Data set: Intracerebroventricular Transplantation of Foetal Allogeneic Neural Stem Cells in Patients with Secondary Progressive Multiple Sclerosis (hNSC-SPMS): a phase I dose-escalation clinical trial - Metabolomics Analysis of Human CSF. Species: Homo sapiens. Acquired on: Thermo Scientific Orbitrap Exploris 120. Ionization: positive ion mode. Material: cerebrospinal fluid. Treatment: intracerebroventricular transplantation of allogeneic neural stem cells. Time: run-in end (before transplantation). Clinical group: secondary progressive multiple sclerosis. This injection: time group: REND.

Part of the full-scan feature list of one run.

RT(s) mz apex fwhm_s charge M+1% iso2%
117 287.6331 2.0e5 2 2 38 -
117 349.2586 1.6e5 2 - - -
117 702.2141 1.5e5 5 1 59 -
117 542.3222 1.3e5 2 - - -
117 129.5431 1.2e5 1 - - -
117 421.7665 1.2e5 4 - - -
117 271.1151 1.2e5 1 - - -
117 263.0576 8.3e4 1 - - -
117 281.1360 7.2e4 7 - - -
117 107.5175 7.0e4 3 - - -
118 212.1645 8.0e5 1 - - -
118 239.0890 8.0e5 1 - - -
118 198.1488 8.0e5 1 - - -
118 107.0705 2.3e5 2 - - -
118 181.1223 1.5e5 3 - - -
118 101.0600 1.2e5 2 - - -
118 150.0563 1.2e5 1 - - -
118 192.1747 9.8e4 3 - - -
118 197.1172 8.1e4 9 - - -
118 195.1380 7.8e4 3 - - -
118 427.2208 7.5e4 15 - - -
118 89.0598 6.8e4 1 - - -
118 217.1052 6.3e4 4 - - -
118 177.1274 5.8e5 1 - - -
118 367.2092 3.7e5 1 - - -
118 301.1621 1.5e5 1 - - -
118 215.1279 7.4e4 2 - - -
118 327.2531 7.2e4 17 - - -
118 101.0963 6.7e4 2 - - -
118 207.1591 9.0e5 1 - - -
118 327.2167 3.1e5 1 - - -
118 251.1616 2.8e5 2 - - -
118 329.1935 2.6e5 2 - - -
118 629.1956 2.0e5 11 - - -
118 365.1937 7.9e4 14 - - -
118 98.0161 6.4e4 2 - - -
118 539.1456 6.1e4 5 - - -
118 414.2698 5.3e4 4 - - -
119 115.0731 7.4e5 1 - - -
119 242.1751 5.0e5 1 - - -
119 273.1672 1.8e5 1 - - -
119 279.1566 1.1e5 7 - - -
119 383.2042 9.4e4 11 - - -
119 73.0468 3.1e5 2 - - -
119 91.0575 2.9e5 1 - - -
119 249.1097 2.3e5 2 - - -
119 434.3058 2.0e5 7 2 45 -
119 433.7721 1.5e5 6 - - -
119 223.1303 1.1e5 2 - - -
119 131.0887 9.9e4 2 - - -
119 111.0806 8.5e4 2 - - -
119 521.1185 8.2e4 9 - - -
119 193.1224 5.6e4 8 - - -
119 211.0965 5.7e5 1 - - -
119 179.0637 3.2e5 1 - - -
119 202.0161 2.4e5 1 - - -
119 153.1274 1.1e5 2 - - -
119 268.0630 1.1e5 1 - - -
119 784.1871 6.6e4 4 - - -
119 253.1795 6.4e4 3 - - -
119 281.1726 5.3e4 4 - - -
119 183.0781 7.5e5 1 - - -
119 139.0754 2.5e5 2 - - -
119 269.1387 1.2e5 8 - - -
119 129.1275 1.1e5 2 - - -
119 203.0855 8.9e4 2 - - -
119 213.1849 7.5e4 4 - - -
119 187.1329 7.2e4 1 - - -
119 185.1172 6.6e4 3 - - -
119 420.2578 6.3e4 6 - - -
119 305.1360 6.3e4 3 - - -
119 704.2125 5.4e4 4 - - -
120 238.1777 8.2e5 1 - - -
120 426.2182 4.3e5 23 - - -
120 432.7636 3.9e5 11 - - -
120 255.1202 3.5e5 1 - - -
120 776.2329 3.2e5 12 - - -
120 230.2479 3.0e5 1 - - -
120 376.2020 2.4e5 1 - - -
120 198.1852 1.7e5 1 - - -
120 420.2899 1.4e5 6 - - -
120 556.1735 8.7e4 15 - - -
120 163.9905 8.2e4 10 - - -
120 434.2733 7.5e4 8 - - -
120 407.2584 7.5e4 8 - - -
120 428.7707 6.0e4 4 - - -
120 187.1263 5.0e4 3 - - -
120 280.1883 6.1e5 1 - - -
120 103.9555 4.1e5 22 - - -
120 413.2665 2.4e5 7 - - -
120 433.2978 1.9e5 9 2 63 -
120 201.1485 1.7e5 2 - - -
120 99.0807 1.4e5 2 - - -
120 783.1863 1.4e5 12 - - -
120 156.1382 1.2e5 1 - - -
120 538.1448 1.2e5 6 - - -
120 419.7661 1.0e5 7 2 73 -
120 179.1066 9.5e4 3 - - -
120 323.1466 9.1e4 6 - - -
120 424.7663 8.2e4 9 - - -
120 860.5105 7.8e4 4 - - -
120 256.1908 6.8e4 4 - - -
120 241.1798 6.4e4 3 - - -
120 337.1625 6.4e4 4 - - -
120 325.1629 6.3e4 2 - - -
120 209.1173 6.0e4 4 - - -
120 300.2615 5.3e4 5 - - -
120 255.1592 5.2e4 3 - - -
120 349.1988 5.2e4 1 - - -
120 118.0500 5.0e4 3 - - -
120 161.0961 4.8e5 1 - - -
120 183.1379 4.4e5 1 - - -
120 250.6189 2.2e5 1 - - -
120 165.1274 2.1e5 2 - - -
120 130.5217 1.8e5 13 - - -
120 207.0175 1.4e5 12 - - -
120 295.1515 1.4e5 3 - - -
120 132.5313 1.3e5 12 - - -
120 406.8397 9.5e4 8 - - -
120 307.1516 7.6e4 6 - - -
120 107.0199 6.9e4 4 - - -
120 506.3609 6.4e4 4 - - -
120 309.1674 5.4e4 5 - - -
120 405.2847 7.7e5 2 1 23 -
120 151.1230 4.2e5 1 - - -
120 389.2511 3.7e5 1 - - -
120 230.1055 2.1e5 1 - - -
120 369.2636 1.8e5 1 - - -
120 203.0810 1.6e5 2 - - -
120 352.2459 7.1e4 2 - - -
120 239.1275 5.9e4 4 - - -
121 544.3464 2.1e5 1 - - -
121 205.0171 1.8e5 12 - - -
121 288.2534 1.3e5 1 - - -
121 152.0472 8.1e4 8 - - -
121 406.7482 5.4e4 2 - - -
121 186.1308 3.7e5 10 - - -
121 422.3114 3.0e5 1 - - -
121 288.2897 1.8e5 2 - - -
121 778.2312 1.8e5 11 - - -
121 443.2407 1.0e5 1 - - -
121 167.0703 8.6e4 1 - - -
121 787.6666 7.0e4 3 - - -
121 217.0343 6.8e4 9 - - -
121 440.8693 6.6e4 8 - - -
121 171.1492 7.3e5 1 - - -
121 221.1147 2.9e5 2 - - -
121 391.2844 2.7e5 8 1 32 -
121 83.0605 2.1e5 15 - - -
121 158.9640 1.3e5 4 - - -
121 413.7798 1.2e5 9 - - -
121 277.1410 9.2e4 3 - - -
121 747.6100 8.9e4 16 - - -
121 346.1991 8.1e4 2 - - -
121 364.2095 7.8e4 5 - - -
121 491.0507 7.7e4 2 - - -
121 261.1097 6.9e4 2 - - -
121 311.2211 6.1e4 9 - - -
121 145.0760 4.8e5 1 - - -
121 433.2653 2.4e5 9 - - -
121 137.1074 1.2e5 1 - - -
121 155.0703 8.0e4 1 - - -
121 259.1540 7.2e4 5 - - -
121 278.1727 7.0e4 1 - - -
121 543.1005 5.3e4 4 - - -
122 293.1959 5.3e5 1 - - -
122 263.1253 2.2e5 2 - - -
122 241.1435 9.8e4 4 - - -
122 286.2740 8.8e4 1 - - -
122 246.1465 7.9e4 1 - - -
122 391.3328 5.8e4 6 - - -
122 199.1329 5.7e4 2 - - -
122 398.8423 1.2e5 6 - - -
122 419.7560 1.1e5 9 - - -
122 406.7582 9.3e4 11 - - -
122 397.3246 9.2e4 9 - - -
122 245.2112 6.5e4 5 - - -
122 800.6730 6.2e4 12 - - -
122 285.2424 5.0e4 3 - - -
122 199.1304 3.1e5 1 - - -
122 230.2478 2.7e5 1 - - -
122 181.0859 1.1e5 1 - - -
122 417.0491 9.2e4 2 - - -
122 153.1274 7.6e4 2 - - -
122 294.8656 5.6e4 2 - - -
123 227.2005 3.0e5 1 - - -
123 384.3249 2.1e5 8 - - -
123 191.1277 1.5e5 1 - - -
123 800.5530 1.1e5 9 2 73 -
123 406.2742 8.0e4 10 - - -
123 321.1673 7.8e4 5 - - -
123 815.6923 7.7e4 10 - - -
123 351.2143 6.1e4 6 - - -
123 787.5449 5.9e4 5 - - -
123 336.3264 5.6e4 2 - - -
123 406.3381 2.0e5 9 - - -
123 407.3462 1.9e5 7 - - -
123 101.0599 1.6e5 2 - - -
123 338.3419 6.6e4 14 - - -
123 332.2197 6.5e4 6 - - -
123 271.1512 6.4e4 1 - - -
123 359.0285 5.4e4 2 - - -
123 415.0524 5.5e5 2 1 25 -
123 357.0492 3.6e5 2 1 23 -
123 496.3400 3.3e5 2 1 32 -
123 398.3408 2.1e5 7 - - -
123 296.2584 1.8e5 2 - - -
123 215.1641 1.4e5 2 - - -
123 233.1147 1.4e5 1 - - -
123 265.1408 1.2e5 2 - - -
123 243.1580 8.2e4 3 - - -
123 411.7584 7.8e4 9 - - -
123 813.5600 6.3e4 9 - - -
123 284.9612 4.4e5 1 - - -
123 313.1622 3.3e5 1 - - -
123 447.2930 2.9e5 2 - - -
123 442.3375 2.3e5 1 - - -
123 258.2064 1.9e5 1 - - -
123 197.1536 1.7e5 2 - - -
123 688.1619 1.6e5 8 1 65 48
123 179.1430 1.4e5 2 - - -
123 365.2775 1.4e5 1 - - -
123 735.5735 1.2e5 11 - - -
123 161.1325 1.2e5 1 - - -
123 311.1828 1.1e5 2 - - -
123 251.1616 1.0e5 3 - - -
123 546.3556 9.5e4 1 - - -
123 271.1905 7.8e4 1 - - -
123 393.8318 7.5e4 7 - - -
123 109.1014 6.2e4 5 - - -
123 694.1178 5.5e4 2 - - -
123 223.1329 5.3e4 5 - - -
124 209.1536 5.3e5 1 - - -
124 777.2335 2.5e5 11 - - -
124 375.2118 2.3e5 1 - - -
124 113.0711 2.0e5 1 - - -
124 124.0870 1.2e5 2 - - -
124 156.1383 7.3e4 1 - - -
124 143.1067 5.4e4 4 - - -
124 226.1802 4.3e5 1 - - -
124 785.5897 3.0e5 12 - - -
124 125.0962 1.6e5 2 - - -
124 234.2216 1.0e5 1 - - -
124 307.1882 6.4e4 6 - - -
124 248.1621 5.9e5 1 - - -
124 213.6005 5.3e5 1 2 24 -
124 228.2686 5.0e5 2 1 18 -
124 387.2742 3.8e5 1 1 21 -
124 234.1138 1.4e5 1 - - -
124 209.1173 1.0e5 2 - - -
124 370.8108 8.8e4 5 - - -
124 443.1992 6.7e4 1 - - -
124 153.0911 5.8e4 4 - - -
124 313.2374 8.6e5 2 1 18 -
124 235.1304 5.2e5 1 - - -
124 302.3054 5.2e5 1 - - -
124 157.0495 3.3e5 1 - - -
124 744.5913 2.8e5 13 1 48 -
124 812.6721 2.6e5 11 - - -
124 195.1379 2.3e5 2 - - -
124 105.9537 2.1e5 16 - - -
124 786.6562 1.8e5 13 - - -
124 318.3003 1.6e5 1 - - -
124 371.3168 1.3e5 8 - - -
124 230.1750 1.3e5 1 - - -
124 322.0778 1.3e5 1 - - -
124 185.1172 1.2e5 2 - - -
124 758.6255 1.1e5 11 - - -
124 384.8266 1.0e5 4 - - -
124 837.6199 1.0e5 10 - - -
124 783.6371 8.8e4 5 - - -
124 230.1055 7.8e4 1 - - -
124 281.0512 6.9e4 2 - - -
124 269.1385 6.5e4 6 - - -
124 425.2678 5.9e4 2 - - -
124 349.1987 5.3e4 5 - - -
125 206.5127 7.5e5 1 - - -
125 784.5870 5.7e5 12 - - -
125 339.0543 5.0e5 1 - - -
125 291.0877 3.9e5 1 - - -
125 258.2792 3.6e5 1 - - -
125 772.5854 2.3e5 10 - - -
125 361.0362 2.2e5 2 - - -
125 746.6069 1.9e5 10 - - -
125 397.3327 1.8e5 7 - - -
125 189.0400 1.8e5 1 - - -
125 759.6387 1.5e5 12 - - -
125 370.9916 1.4e5 2 - - -
125 799.6693 1.2e5 6 - - -
125 412.0183 8.4e4 1 - - -
125 267.1956 7.9e4 10 - - -
125 741.1959 7.5e4 15 1 68 -
125 565.7887 7.4e4 1 - - -
125 733.6133 6.9e4 7 - - -
125 225.0436 3.9e5 2 - - -
125 799.5780 5.0e4 2 - - -
125 373.2197 4.6e5 1 - - -
125 294.2428 2.9e5 1 - - -
125 161.0813 2.3e5 2 - - -
125 199.1693 1.3e5 2 - - -
125 693.1172 9.5e4 8 - - -
125 293.1723 9.1e4 9 - - -
125 181.1587 6.5e4 2 - - -
125 225.1849 6.5e4 14 - - -
125 822.0929 6.1e4 5 2 81 -
126 783.0691 1.9e5 4 - - -
126 301.1985 1.2e5 2 - - -
126 397.8344 1.1e5 8 - - -
126 211.1328 1.0e5 2 - - -
126 291.1567 7.7e4 6 - - -
126 214.2529 8.2e4 2 - - -
126 155.1430 6.5e4 6 - - -
126 136.0216 7.1e5 1 - - -
126 304.1883 3.0e5 1 - - -
126 357.3014 2.9e5 7 2 55 -
126 366.3067 1.1e5 8 - - -
126 265.1773 9.4e4 2 - - -
126 379.3145 8.0e4 7 - - -
126 784.1864 6.0e4 10 - - -
126 153.1274 5.7e4 1 - - -
126 241.2162 5.2e4 2 - - -
126 239.1278 7.5e5 1 - - -
126 308.2221 2.9e5 2 1 18 -
126 348.2146 2.6e5 3 - - -
126 113.0711 2.0e5 1 - - -
126 809.0846 1.7e5 3 - - -
126 393.3302 1.5e5 5 - - -
126 270.3155 1.4e5 1 - - -
126 370.3092 1.4e5 1 - - -
126 798.5981 1.3e5 7 - - -
126 272.2221 1.1e5 2 - - -
126 210.1852 1.1e5 1 - - -
126 821.0850 1.0e5 5 - - -
126 422.2878 5.3e4 1 - - -
127 796.0769 2.5e5 5 - - -
127 505.3351 2.0e5 1 - - -
127 500.3796 1.4e5 1 - - -
127 746.5709 1.3e5 10 1 47 -
127 268.1883 1.0e5 1 - - -
127 411.2718 7.7e4 2 - - -
127 182.5877 7.7e4 1 - - -
127 406.2930 5.6e4 1 - - -
127 211.1693 6.1e5 1 - - -
127 193.1587 5.7e5 1 - - -
127 175.1481 4.1e5 1 - - -
127 257.1721 1.3e5 1 - - -
127 229.1799 1.2e5 2 - - -
127 797.6258 1.1e5 12 - - -
127 139.1118 1.5e5 1 - - -
127 157.1223 1.1e5 3 - - -
127 255.1591 1.1e5 1 - - -
127 135.0029 8.0e5 1 - - -
127 816.5884 5.4e5 1 1 57 -
127 304.8943 5.0e5 1 - - -
127 285.1672 4.9e5 2 - - -
127 362.9264 4.8e5 1 - - -
127 790.5726 4.6e5 1 1 53 -
127 806.5679 4.4e5 1 1 63 -
127 813.6854 4.4e5 13 1 55 -
127 753.5886 3.9e5 1 1 42 -
127 241.1410 3.9e5 1 - - -
127 270.9777 3.6e5 1 - - -
127 216.9227 3.4e5 1 - - -
127 191.1642 3.3e5 1 - - -
127 780.5516 3.1e5 1 1 41 -
127 766.5730 3.1e5 1 1 39 -
127 835.6672 2.9e5 1 1 51 -
127 918.5420 2.9e5 1 - - -
127 742.5753 2.8e5 9 1 41 -
127 792.5885 2.5e5 1 1 51 -
127 756.5518 2.4e5 2 - - -
127 757.6223 2.3e5 12 - - -
127 734.5701 2.2e5 11 - - -
127 807.6358 2.2e5 1 1 70 -
127 372.8818 2.0e5 1 - - -
127 944.5575 1.9e5 1 - - -
127 809.6533 1.6e5 11 1 47 -
127 858.5987 1.3e5 2 - - -
127 856.5839 1.2e5 1 - - -
127 440.8693 1.2e5 2 - - -
127 522.3556 1.1e5 2 - - -
127 773.5893 9.2e4 11 - - -
128 159.9692 8.7e5 1 - - -
128 207.0321 7.3e5 1 - - -
128 263.0561 6.7e5 2 - - -
128 768.5907 6.1e5 8 1 54 -
128 225.0429 5.6e5 1 - - -
128 794.6064 5.6e5 11 1 58 -
128 731.6069 5.3e5 11 1 40 -
128 811.6693 4.7e5 13 - - -
128 833.6512 4.1e5 1 1 30 -
128 785.6536 3.7e5 11 - - -
128 294.9389 3.6e5 1 - - -
128 430.9138 3.3e5 1 - - -
128 180.9898 3.3e5 1 - - -
128 900.5709 3.1e5 1 1 46 -
128 297.0824 2.5e5 1 - - -
128 758.5702 2.5e5 13 1 55 -
128 764.5567 2.3e5 1 - - -
128 249.0585 2.1e5 1 - - -
